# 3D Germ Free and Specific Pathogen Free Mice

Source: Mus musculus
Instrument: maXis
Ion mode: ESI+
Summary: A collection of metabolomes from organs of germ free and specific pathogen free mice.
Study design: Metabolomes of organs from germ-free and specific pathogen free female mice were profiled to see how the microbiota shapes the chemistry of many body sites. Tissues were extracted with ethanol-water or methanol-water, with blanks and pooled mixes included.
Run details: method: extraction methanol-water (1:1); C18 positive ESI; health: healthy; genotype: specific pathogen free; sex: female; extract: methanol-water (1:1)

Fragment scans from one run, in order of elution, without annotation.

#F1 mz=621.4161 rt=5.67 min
111.0461:0.123 113.9724:0.152 121.8689:0.139 137.1374:0.137 139.1184:0.121 169.0904:0.135 172.0785:0.148 221.1611:0.141 231.1018:0.130 295.1894:0.155 313.2263:0.119 337.2773:0.121 403.1823:0.173 414.0110:0.114 431.1481:0.168 434.3529:0.132 462.7202:0.164 477.2034:0.126 497.2811:0.123 501.3499:0.148 543.2919:0.121 621.4153:1.000

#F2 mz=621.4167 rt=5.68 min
93.0758:0.138 125.0758:0.173 175.0138:0.119 178.1730:0.118 185.0761:0.101 189.0917:0.106 231.0443:0.121 232.1363:0.103 269.2393:0.106 307.1974:0.153 323.2435:0.112 325.1906:0.129 327.1292:0.127 373.2643:0.103 406.8345:0.116 443.1631:0.118 448.0558:0.101 448.4935:0.131 492.1917:0.142 540.0115:0.138 571.1718:0.112 621.4155:1.000

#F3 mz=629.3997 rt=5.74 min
123.1207:0.083 128.0724:0.083 140.0766:0.096 153.0609:0.098 159.0939:0.096 201.1351:0.092 215.8249:0.091 219.1756:0.098 233.1947:0.108 234.9952:0.083 244.1635:0.107 247.1700:0.093 266.1694:0.088 320.9321:0.088 353.1204:0.098 376.2431:0.089 411.2180:0.093 431.2390:0.147 475.0175:0.091 560.3073:0.101 614.3253:0.086 629.3979:1.000

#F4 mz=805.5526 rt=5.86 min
209.1261:0.155 213.1263:0.145 244.1728:0.152 259.1177:0.138 262.2083:0.152 291.1732:0.145 329.1387:0.145 331.1794:0.142 333.1772:0.147 413.2665:1.000 414.2692:0.466 414.3266:0.167 415.2813:0.213 416.3009:0.217 512.2736:0.135 522.3376:0.142 548.7639:0.179 708.3102:0.140 741.4095:0.152 774.0972:0.186 781.3260:0.140 782.4488:0.142

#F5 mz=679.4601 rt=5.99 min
95.0227:0.103 96.9271:0.129 118.0938:0.114 147.0447:0.131 173.1336:0.129 178.9435:0.118 220.0034:0.109 239.9760:0.105 368.1362:0.111 398.2880:0.116 410.7253:0.133 430.3603:0.140 450.7575:0.118 461.3076:0.109 476.0882:0.105 520.3723:0.109 577.2648:0.113 581.2405:0.205 583.4279:0.142 609.3740:0.107 629.2451:0.109 679.4591:1.000

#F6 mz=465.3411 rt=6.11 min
86.1015:0.111 87.0520:0.103 98.9906:0.101 129.0799:0.113 142.8545:0.123 163.1140:0.220 184.0764:1.000 185.0790:0.121 186.0565:0.121 203.1785:0.117 229.2172:0.103 255.0922:0.123 266.2862:0.109 288.1825:0.119 313.2230:0.145 319.1363:0.097 320.9820:0.113 328.3423:0.151 332.1714:0.113 344.1903:0.121 376.9954:0.119 402.2570:0.101

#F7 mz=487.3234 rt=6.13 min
93.0817:0.103 103.0922:0.132 109.1067:0.143 119.0960:0.105 135.1205:0.108 163.1191:0.112 169.0982:0.110 172.0447:0.110 211.2154:0.116 234.9129:0.101 263.0394:0.105 281.2263:0.121 304.1706:0.108 309.2672:0.138 324.1987:0.118 374.1562:0.107 385.0310:0.099 443.1635:0.116 445.1534:0.134 445.2658:0.145 453.3652:0.112 487.3214:1.000

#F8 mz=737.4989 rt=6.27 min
129.0731:0.134 199.0740:0.134 227.1033:0.110 245.1677:0.127 324.0627:0.112 335.1851:0.110 351.2067:0.129 366.9623:0.114 374.1945:0.123 384.2434:0.123 423.1616:0.140 437.1926:0.182 438.2060:0.114 512.7685:0.112 523.0692:0.121 534.8231:0.143 575.0316:0.114 626.0725:0.121 649.1613:0.125 683.3202:0.132 727.0012:0.112 737.5029:1.000

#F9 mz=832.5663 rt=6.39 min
216.0688:0.042 268.2622:0.087 299.2574:0.773 300.2624:0.165 379.2256:0.109 422.2630:0.355 423.2711:0.077 437.1941:0.126 438.3494:0.078 440.2751:1.000 441.2801:0.378 441.7666:0.040 442.2837:0.066

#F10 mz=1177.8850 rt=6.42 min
221.1399:0.040 282.8019:0.046 339.2680:0.048 357.2785:1.000 358.2826:0.188 375.2899:0.452 376.2908:0.043 393.2986:0.095 394.3044:0.065 609.1874:0.051 749.5568:0.050 767.5773:0.114 768.5812:0.070 769.5936:0.059 785.5908:0.493 785.7060:0.062 786.5986:0.309 787.6039:0.205

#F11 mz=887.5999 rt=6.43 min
357.2771:0.169 358.2967:0.042 413.2641:0.053 415.2802:0.119 491.2676:0.060 492.2791:0.048 493.3090:0.044 494.3217:0.189 495.3087:1.000 495.3671:0.107 496.3074:0.312 497.3112:0.122

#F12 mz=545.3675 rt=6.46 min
84.0902:0.087 133.0667:0.117 140.9673:0.100 184.0750:0.191 185.1682:0.084 192.8551:0.079 195.0004:0.120 254.8954:0.084 293.1064:0.079 347.9622:0.081 352.8590:0.092 370.9869:0.102 388.4672:0.138 425.1062:0.096 447.2445:0.114 478.7115:0.087 487.2828:0.087 503.3282:0.122 512.2646:0.092 521.1616:0.094 525.3632:0.091 545.3637:1.000

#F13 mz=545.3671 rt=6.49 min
145.1011:0.093 164.9239:0.090 173.0996:0.086 208.0065:0.098 234.8976:0.095 238.0092:0.095 252.1354:0.110 292.1814:0.090 299.1196:0.088 303.1797:0.108 328.1440:0.098 364.9924:0.098 433.2557:0.103 470.2032:0.100 471.0355:0.090 487.3177:0.102 489.2065:0.088 496.3462:0.091 503.3057:0.147 526.2336:0.120 530.3730:0.096 545.3648:1.000

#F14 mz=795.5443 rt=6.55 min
118.1132:0.143 131.0247:0.113 131.8314:0.132 149.0860:0.122 173.1179:0.136 184.0824:0.149 243.1302:0.111 286.1344:0.111 298.2574:0.128 326.9893:0.111 367.1947:0.109 378.8309:0.166 394.2044:0.139 437.2023:0.115 440.2099:0.109 467.2468:0.124 489.2067:0.119 495.2973:0.119 509.3264:0.115 537.3901:0.175 705.0233:0.109 795.5416:1.000

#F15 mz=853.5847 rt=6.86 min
102.0614:0.174 104.1135:0.124 339.3026:0.127 342.2271:0.118 354.2603:0.114 460.2378:0.133 468.2223:0.114 475.2164:0.137 479.2158:0.155 485.3405:0.133 511.3062:0.124 516.3755:0.148 518.2676:0.124 518.3196:0.371 519.3251:0.178 545.3740:0.120 571.2274:0.122 658.5542:0.124 808.0153:0.148 814.4976:0.140 837.3656:0.142 853.5844:1.000

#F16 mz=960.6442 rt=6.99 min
84.0518:0.069 86.0682:0.069 104.1154:0.115 105.1201:0.075 120.0871:0.081 184.0750:0.134 212.9984:0.066 287.1572:0.064 438.2958:0.101 460.3001:0.076 479.3070:0.078 482.3510:0.094 502.3180:0.118 504.3389:0.132 505.3528:0.067 522.3524:1.000 522.4604:0.093 523.3569:0.350 544.3352:0.072 545.3582:0.079 550.2871:0.081 744.6815:0.067

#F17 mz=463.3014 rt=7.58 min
107.0917:0.104 112.1168:0.102 133.1032:0.091 142.0880:0.110 151.0313:0.091 165.1000:0.091 170.0920:0.105 174.1445:0.100 177.0947:0.107 204.9786:0.095 281.1093:0.099 291.0304:0.102 292.2967:0.092 293.1673:0.110 293.3103:0.126 294.3172:0.108 323.1898:0.115 391.2809:0.102 421.2455:0.104 461.2901:0.095 461.4677:0.102 463.3020:1.000

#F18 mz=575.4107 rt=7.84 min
95.0924:0.086 96.0932:0.115 118.0958:0.083 120.9739:0.136 174.1025:0.086 232.9881:0.092 257.2522:0.093 265.0462:0.346 267.0487:0.086 295.0764:0.092 297.2346:0.129 313.2050:0.083 313.2765:0.168 314.0922:0.087 314.2784:0.095 321.2452:0.090 334.2720:0.090 376.2375:0.100 446.8154:0.084 484.2025:0.097 573.3484:0.205 575.4108:1.000

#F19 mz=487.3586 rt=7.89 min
97.0738:0.063 134.9811:0.065 174.9902:0.072 207.0271:0.069 210.1333:0.064 219.2108:0.069 231.1108:0.072 239.0929:0.074 276.0928:0.101 280.2269:0.073 286.1712:0.067 297.8625:0.073 303.0654:0.077 321.2773:0.078 371.2164:0.063 387.2415:0.082 426.2706:0.064 443.3347:0.065 458.4794:0.063 469.3887:0.068 485.2719:0.067 487.3611:1.000

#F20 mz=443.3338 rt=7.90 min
81.0810:0.072 95.0885:0.108 107.0901:0.073 123.1228:0.067 133.1033:0.059 147.0494:0.077 151.1190:0.065 175.1480:0.099 177.1080:0.082 177.1645:0.106 179.1070:0.061 182.1295:0.072 189.1694:0.060 203.1812:0.115 225.1513:0.072 228.1528:0.073 229.1936:0.070 283.0524:0.060 295.1789:0.060 389.2933:0.068 399.2274:0.061 443.3321:1.000

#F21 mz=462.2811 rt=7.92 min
46.9254:0.142 106.0760:0.162 109.0879:0.131 149.0012:0.144 163.1152:0.140 181.1256:0.489 186.9738:0.157 207.0613:0.131 208.1361:0.332 216.1042:0.133 223.0325:0.142 226.1456:0.238 251.1703:0.148 262.1822:0.138 288.1281:0.155 290.1416:0.312 338.2597:0.138 350.1543:0.511 351.1679:0.295 402.2659:0.269 433.2429:0.181 462.2794:1.000

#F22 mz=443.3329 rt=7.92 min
50.0666:0.061 84.0992:0.067 86.1050:0.058 91.0600:0.066 95.0923:0.075 109.1077:0.168 123.1250:0.063 131.0898:0.127 133.1046:0.061 137.1396:0.102 139.0784:0.090 150.1337:0.060 166.1027:0.070 181.1260:0.089 199.1566:0.079 201.1828:0.062 208.1325:0.059 215.1768:0.088 229.1867:0.062 279.1530:0.087 441.2981:0.064 443.3330:1.000

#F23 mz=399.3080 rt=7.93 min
83.0598:0.132 98.0750:0.143 98.9918:0.088 109.1066:0.134 117.0763:0.161 142.0903:0.116 145.0220:0.104 149.8976:0.110 155.1111:0.092 170.9434:0.128 172.1279:0.157 179.1480:0.118 180.9109:0.092 201.0419:0.090 281.1193:0.090 289.2122:0.090 298.3154:0.116 301.1443:0.098 331.2441:0.086 379.3142:0.088 397.2493:0.110 399.3065:1.000

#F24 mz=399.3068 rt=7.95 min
98.9945:0.051 114.0402:0.051 132.9611:0.073 135.0088:0.059 135.1209:0.051 169.1627:0.065 184.0850:0.050 189.1409:0.054 197.0429:0.096 203.0338:0.079 251.1830:0.055 284.2677:0.073 285.1095:0.059 296.2850:0.062 304.2153:0.078 310.9366:0.060 316.0893:0.073 339.2183:0.050 340.6880:0.081 341.1725:0.074 388.4707:0.056 399.3081:1.000

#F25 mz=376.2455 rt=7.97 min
97.1130:0.106 107.0907:0.085 109.1078:0.087 128.8969:0.081 135.1256:0.128 136.1178:0.119 136.1406:0.101 137.1048:0.151 143.0910:0.104 143.1134:0.084 161.1019:0.094 164.1122:0.210 171.1190:0.088 204.0983:0.082 213.1958:0.118 245.1156:0.100 255.1301:0.087 264.1215:0.273 316.1848:0.088 316.2241:0.378 347.2726:0.084 376.2468:1.000

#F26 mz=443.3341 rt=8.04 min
93.0758:0.105 97.0777:0.116 97.1051:0.165 98.9906:0.110 124.1328:0.118 133.1056:0.101 162.1329:0.145 171.1306:0.124 175.1559:0.110 180.0618:0.127 189.1639:0.152 201.1632:0.106 203.1812:0.114 215.1478:0.106 215.1799:0.110 228.0898:0.118 255.2190:0.103 309.9805:0.139 371.9176:0.118 398.3551:0.129 423.3331:0.146 443.3319:1.000

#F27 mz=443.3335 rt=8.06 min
97.1090:0.115 107.0938:0.090 109.1108:0.099 112.1273:0.100 133.1102:0.094 134.1073:0.109 141.1466:0.102 161.1347:0.100 163.1164:0.091 164.9213:0.089 180.1445:0.086 181.1223:0.086 189.1738:0.093 190.1730:0.090 195.1224:0.091 203.1935:0.108 205.0868:0.089 226.8995:0.087 269.1709:0.091 326.2957:0.089 329.2034:0.087 443.3315:1.000

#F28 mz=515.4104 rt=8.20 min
87.0371:0.116 89.0122:0.271 89.0700:0.136 115.0267:0.114 143.0217:1.000 144.0231:0.101 161.0339:0.121 181.1195:0.095 218.1730:0.095 219.0871:0.095 221.0421:0.097 261.1115:0.117 265.1776:0.092 301.1477:0.099 325.2443:0.119 327.2297:0.099 329.2249:0.103 337.1127:0.103 377.1763:0.125 401.2723:0.095 415.2532:0.095 513.4659:0.097

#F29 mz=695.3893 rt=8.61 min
125.0668:0.123 138.9120:0.119 165.0897:0.121 219.0635:0.108 240.1666:0.155 286.0668:0.108 291.1185:0.117 337.2331:0.115 346.1989:0.143 351.2435:0.133 371.1510:0.110 395.4243:0.129 429.2634:0.125 435.3763:0.112 479.2596:0.115 537.3998:0.151 691.4861:0.225 692.4510:0.147 692.7988:0.135 693.3875:0.155 693.8666:0.110 695.3842:1.000

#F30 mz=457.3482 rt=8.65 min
87.0575:0.039 95.0923:0.035 98.9292:0.038 119.0893:0.033 139.0784:0.047 177.1053:0.044 179.0682:0.036 189.0506:0.034 198.1885:0.034 204.1512:0.047 231.2225:0.035 239.0251:0.035 243.1392:0.034 251.1293:0.052 255.1617:0.033 273.0426:0.033 283.2697:0.033 317.2742:0.037 414.2695:0.049 447.5088:0.042 450.4108:0.039 457.3501:1.000

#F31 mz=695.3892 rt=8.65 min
95.0962:0.099 123.0456:0.095 125.0757:0.091 156.9833:0.081 230.1175:0.091 242.8511:0.080 251.1262:0.091 310.1588:0.080 353.2918:0.090 363.1980:0.091 372.1704:0.090 385.2606:0.092 413.2222:0.099 423.2756:0.084 461.1091:0.090 537.3861:0.132 583.2927:0.080 635.3667:0.134 679.0288:0.083 693.2751:0.103 693.3932:0.085 695.3873:1.000

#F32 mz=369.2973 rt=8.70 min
85.1083:0.087 97.9747:0.093 121.1064:0.115 123.1250:0.080 133.1052:0.106 152.0787:0.072 159.1199:0.102 183.1987:0.090 187.1152:0.083 192.9598:0.078 194.1130:0.118 201.1659:0.080 213.1174:0.109 216.1314:0.084 245.0804:0.086 324.3245:0.610 325.3247:0.078 325.3698:0.095 326.3242:0.073 346.6837:0.075 367.1295:0.083 369.2961:1.000

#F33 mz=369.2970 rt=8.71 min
93.0777:0.085 95.1001:0.121 97.1109:0.083 107.0938:0.095 109.1067:0.080 110.0762:0.097 119.0893:0.107 140.0717:0.105 177.0920:0.090 185.0246:0.081 205.1322:0.090 213.1667:0.100 268.2551:0.097 268.2811:0.083 311.2870:0.085 313.1205:0.081 324.3257:0.479 325.1474:0.100 325.3264:0.243 352.1643:0.085 367.3351:0.090 369.2973:1.000

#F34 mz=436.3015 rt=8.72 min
81.0810:0.150 89.0681:0.124 94.9993:0.128 113.0061:0.642 113.0362:0.128 114.0083:0.130 121.1064:0.126 138.0115:0.124 169.0291:0.545 201.1659:0.146 203.1782:0.132 207.0728:0.181 212.0563:0.154 223.1542:0.118 252.1568:0.144 256.2233:0.122 261.1275:0.120 269.2229:0.148 324.1769:0.167 371.3004:0.114 390.2160:0.118 436.3011:1.000

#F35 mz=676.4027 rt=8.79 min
146.0917:0.117 195.0696:0.125 242.8511:0.147 247.1072:0.130 260.1690:0.119 288.1584:0.195 299.0300:0.117 304.1563:0.243 332.1383:0.119 335.2164:0.117 371.1587:0.117 375.2408:0.130 388.1768:0.138 392.2291:0.130 396.9873:0.115 442.9119:0.126 535.3546:0.117 537.3940:0.186 560.3018:0.123 616.3823:0.226 617.3779:0.138 676.3994:1.000

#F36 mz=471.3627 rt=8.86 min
105.0916:0.114 107.0568:0.086 109.1062:0.095 130.0730:0.086 140.0765:0.125 150.0948:0.099 159.0930:0.110 161.1549:0.101 180.9591:0.084 188.0740:0.369 189.1710:0.088 202.1653:0.121 235.1351:0.114 299.2123:0.108 312.8358:0.088 314.1486:0.099 341.3051:0.088 350.3130:0.112 363.1755:0.094 375.2910:0.110 410.6524:0.117 471.3633:1.000

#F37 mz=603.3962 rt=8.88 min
195.0067:0.133 213.0827:0.133 301.1895:0.135 307.1939:0.218 325.2118:0.224 329.2828:0.139 335.0903:0.160 359.1748:0.166 361.2025:0.222 381.2747:0.143 390.1825:0.187 409.2675:0.245 431.2688:0.137 491.2684:0.168 492.2738:0.162 521.3979:0.178 543.3745:0.419 544.3714:0.272 601.3419:0.174 601.4311:0.181 601.7717:0.158 603.3923:1.000

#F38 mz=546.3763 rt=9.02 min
118.1014:0.112 140.0763:0.122 161.0639:0.102 193.0867:0.104 209.1372:0.102 217.1213:0.109 228.1376:0.125 234.1970:0.102 247.2070:0.100 249.1893:0.100 258.1444:0.242 290.1288:0.129 322.1295:0.242 325.0935:0.105 336.1788:0.157 352.2313:0.104 372.4387:0.107 432.2441:0.104 434.2494:0.381 435.2566:0.109 543.3951:0.102 546.3762:1.000

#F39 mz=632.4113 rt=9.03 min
97.1089:0.073 116.0890:0.074 145.0913:0.089 179.1665:0.084 195.0084:0.085 263.1485:0.107 265.0440:0.099 280.1521:0.082 348.1369:0.101 349.2307:0.072 367.3139:0.075 460.2671:0.240 463.2184:0.126 517.2968:0.092 520.2850:0.180 561.3041:0.078 572.3933:0.277 573.3870:0.182 576.3602:0.082 576.3905:0.085 629.4038:0.125 632.4107:1.000

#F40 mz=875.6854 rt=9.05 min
96.0892:0.060 132.0800:0.066 184.0797:0.059 223.2551:0.056 271.0851:0.057 345.1418:0.074 349.1639:0.056 363.2508:0.058 375.1713:0.059 431.3208:0.064 447.4413:0.064 449.3362:1.000 450.3421:0.295 450.4149:0.061 455.1933:0.063 467.3472:0.815 467.4266:0.057 468.3531:0.230 537.3925:0.299 538.3890:0.179 539.3862:0.070 546.3660:0.101

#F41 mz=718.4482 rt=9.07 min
184.0794:0.083 220.0973:0.058 286.1406:0.058 331.2222:0.053 377.2992:0.054 434.1202:0.052 447.3445:0.054 487.2852:0.065 546.3030:0.057 547.3026:0.054 579.5344:0.076 579.6493:0.056 606.3218:0.116 619.3895:0.054 655.4424:0.072 657.5641:0.052 658.4266:0.171 659.4240:0.161 715.4513:0.145 715.5564:0.055 716.4321:0.060 718.4489:1.000

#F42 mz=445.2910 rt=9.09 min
107.0957:0.096 123.1248:0.102 159.1222:0.075 166.1051:0.076 177.1686:0.099 198.1855:0.078 203.1950:0.073 245.1080:0.072 254.7488:0.089 262.7390:0.083 277.0976:0.079 317.2101:0.076 333.1682:0.126 334.1734:0.085 361.2152:0.081 361.2454:0.079 389.2257:0.212 390.2431:0.082 418.3208:0.078 443.2964:0.089 443.3298:0.088 445.2891:1.000

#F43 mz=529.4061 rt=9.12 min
63.0924:0.069 115.0295:0.084 138.0675:0.085 143.0259:0.306 163.0781:0.076 199.1297:0.075 227.1238:0.076 237.1050:0.097 285.8380:0.071 301.2233:0.079 305.0268:0.096 327.7978:0.092 328.2349:0.080 335.2536:0.071 339.1667:0.069 349.2864:0.072 383.7674:0.071 400.2484:0.080 415.0544:0.095 426.2536:0.085 526.3953:0.087 529.4050:1.000

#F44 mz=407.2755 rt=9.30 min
99.0835:0.107 110.1117:0.121 121.0824:0.138 123.1228:0.116 135.1220:0.118 147.1289:0.109 183.0284:0.223 184.0364:0.147 191.1775:0.103 227.0402:0.134 233.0943:0.123 289.2832:0.123 295.1494:1.000 295.1891:0.105 296.1594:0.134 304.2569:0.121 305.2458:0.105 326.2201:0.116 393.3598:0.138 404.3203:0.105 405.2562:0.237 407.2787:0.447

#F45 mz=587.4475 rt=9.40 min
81.0828:0.103 87.0501:0.126 97.1090:0.114 107.0938:0.108 109.1108:0.112 137.1443:0.128 156.0930:0.101 173.0837:0.108 184.8911:0.112 189.1245:0.105 227.1001:0.103 231.1742:0.103 241.1097:0.110 270.0651:0.112 272.9737:0.121 303.8271:0.103 321.1703:0.103 326.0729:0.107 336.1317:0.105 363.3420:0.112 378.1111:0.108 587.4457:1.000

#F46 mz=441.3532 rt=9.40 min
107.0609:0.176 141.0072:0.113 142.9541:0.108 159.1149:0.130 177.1662:0.137 183.1153:0.154 197.1545:0.113 202.1624:0.113 221.1515:0.115 230.0723:0.165 233.2612:0.106 243.0463:0.145 243.0711:0.119 244.9963:0.130 249.0703:0.108 251.0916:0.115 305.2424:0.147 312.3226:0.108 313.1487:0.117 377.2999:0.130 409.4528:0.141 441.3541:1.000

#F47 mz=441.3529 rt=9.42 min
91.0619:0.079 95.0904:0.084 107.0917:0.082 155.0220:0.070 162.9235:0.075 176.1516:0.094 177.1000:0.074 193.1973:0.074 196.7640:0.081 207.1758:0.078 228.0627:0.083 241.1627:0.095 259.2358:0.070 260.2033:0.066 261.0986:0.108 278.9538:0.071 283.0757:0.082 291.2678:0.066 305.2840:0.065 325.2873:0.066 429.4447:0.078 441.3536:1.000

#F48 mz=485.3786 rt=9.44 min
151.1559:0.059 163.1163:0.061 176.0909:0.042 193.0123:0.055 194.0880:0.057 233.2005:0.066 238.1194:0.052 238.8930:0.049 264.1395:0.042 282.1601:0.041 283.2730:0.048 310.2568:0.044 347.2242:0.038 352.3658:0.044 399.2043:0.044 427.1697:0.054 429.3334:0.044 460.3709:0.076 464.1190:0.058 476.4606:0.045 483.3698:0.044 485.3794:1.000

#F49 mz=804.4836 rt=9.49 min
101.8728:0.148 109.9887:0.155 175.1480:0.139 184.0775:1.000 184.1120:0.129 271.1443:0.146 275.1193:0.129 285.1163:0.129 333.1899:0.219 370.8105:0.141 378.1847:0.139 417.3787:0.187 433.0735:0.148 438.2099:0.157 446.8743:0.132 466.2029:0.143 517.0217:0.132 744.4780:0.178 760.5948:0.136 801.0571:0.173 802.4684:0.443 804.4890:0.861

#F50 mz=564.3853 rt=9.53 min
202.0380:0.158 211.1804:0.181 212.1276:0.156 241.1257:0.234 258.1329:0.299 258.1871:0.228 309.2038:0.151 366.2578:0.145 370.2588:0.409 371.2578:0.239 383.2383:0.145 391.2100:0.192 392.2458:0.604 438.2471:0.162 451.2354:0.145 453.2491:0.143 482.3797:0.552 483.3893:0.166 504.3645:0.780 504.4603:0.177 505.3853:0.220 564.3817:1.000

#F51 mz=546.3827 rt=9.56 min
80.9576:0.123 139.0803:0.315 165.0923:0.124 167.0727:0.228 183.0668:0.407 183.0867:0.107 185.0847:0.386 262.2111:0.100 325.0818:0.215 372.2548:0.189 377.1898:0.102 392.7213:0.101 432.2404:0.145 434.2481:0.250 437.2141:0.225 451.2549:0.104 490.3346:0.119 543.4204:0.386 544.3657:0.136 544.4236:0.400 544.4631:0.141 546.3751:1.000

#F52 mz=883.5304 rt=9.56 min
115.0847:0.116 247.8201:0.092 267.7116:0.081 272.0646:0.080 297.2486:0.120 317.0512:0.086 349.0266:0.101 383.1176:0.083 415.1773:0.123 416.1975:0.086 471.2478:0.128 546.1957:0.102 547.6089:0.080 551.2993:0.081 552.4527:0.086 585.4021:0.086 620.2739:0.093 638.3142:0.084 731.4127:0.093 753.3422:0.093 762.4759:0.090 883.5286:1.000

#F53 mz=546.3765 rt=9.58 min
139.0842:0.084 167.0710:0.061 183.0699:0.143 225.0731:0.080 283.1462:0.063 358.1584:0.053 360.1781:0.056 376.1774:0.058 377.1902:0.118 378.1966:0.055 432.2334:0.061 434.2494:0.288 435.2460:0.109 437.2122:0.069 489.3127:0.087 490.3209:0.058 491.3293:0.058 543.4212:0.169 543.4877:0.076 544.3598:0.204 544.4184:0.068 546.3742:1.000

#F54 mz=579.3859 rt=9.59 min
99.0886:0.191 113.0680:0.169 120.9928:0.210 135.0504:0.169 159.1200:0.169 180.1686:0.267 189.1273:0.166 199.0908:0.185 290.8712:0.161 319.1077:0.223 351.1731:0.207 381.3264:0.161 384.2823:0.166 403.3459:0.191 449.2628:0.180 465.2439:0.163 467.2600:0.357 467.2981:0.302 467.3798:0.177 496.3993:0.161 577.3766:0.782 579.3830:1.000

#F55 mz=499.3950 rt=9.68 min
96.0912:0.074 121.1108:0.096 123.0919:0.083 128.1600:0.082 143.9921:0.069 147.0831:0.073 163.1214:0.062 167.1059:0.068 177.1661:0.069 184.8949:0.066 219.1047:0.078 230.9959:0.066 238.1225:0.060 245.1986:0.089 284.8276:0.067 285.1833:0.079 287.1302:0.061 290.8066:0.071 391.2180:0.065 461.2030:0.062 497.1609:0.069 499.3960:1.000

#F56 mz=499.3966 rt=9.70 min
112.0853:0.056 125.1359:0.052 155.0197:0.045 159.0423:0.043 167.1040:0.048 191.0759:0.042 197.1379:0.051 238.1196:0.048 242.2909:0.044 261.1888:0.043 277.0582:0.043 324.2988:0.062 341.7678:0.047 368.7999:0.052 370.3323:0.053 391.1829:0.042 392.3593:0.052 403.3556:0.045 433.4005:0.045 497.1658:0.042 497.2455:0.044 499.3970:1.000

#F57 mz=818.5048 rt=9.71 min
127.1562:0.159 161.1423:0.127 166.0977:0.129 184.0776:0.389 201.1999:0.127 237.1911:0.118 241.1598:0.125 306.9397:0.131 332.1852:0.218 343.2614:0.129 409.2198:0.127 514.9719:0.123 530.7851:0.169 536.3502:0.154 576.3717:0.142 582.8803:0.123 631.3607:0.125 650.4127:0.142 755.7018:0.135 813.5281:0.133 816.4893:0.247 818.5009:1.000

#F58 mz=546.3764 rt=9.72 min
94.0718:0.176 98.0810:0.205 137.0636:0.390 166.0592:0.171 184.0797:0.186 193.1229:0.150 206.0930:0.167 215.1624:0.162 222.1133:0.233 227.1092:0.183 293.1734:1.000 294.1745:0.160 310.2221:0.152 374.2263:0.219 378.9042:0.174 391.2759:0.238 392.2838:0.179 434.2490:0.236 437.2100:0.221 489.3277:0.207 499.4066:0.160 546.3736:0.733

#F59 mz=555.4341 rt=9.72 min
150.1319:0.095 175.0849:0.091 177.1003:0.087 179.0724:0.077 181.1256:0.266 191.1089:0.077 193.1223:0.095 197.0815:0.176 206.1158:0.114 208.1341:0.293 234.1116:0.073 236.1302:1.000 237.1329:0.245 239.0862:0.110 251.1673:0.086 254.1385:0.224 366.2647:0.174 381.0121:0.080 446.2475:0.213 448.2660:0.074 553.3947:0.079 555.4301:0.085

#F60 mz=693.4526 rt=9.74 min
125.1469:0.089 161.1398:0.094 173.1352:0.086 185.1356:0.083 210.1852:0.087 211.0998:0.121 242.2892:0.091 311.1530:0.085 346.2213:0.086 355.2643:0.103 356.2686:0.111 393.1747:0.094 413.2669:0.112 437.2058:0.180 474.2722:0.082 505.3459:0.169 507.3450:0.087 513.4030:0.089 536.3693:0.087 690.4308:0.143 691.4572:0.249 693.4520:1.000
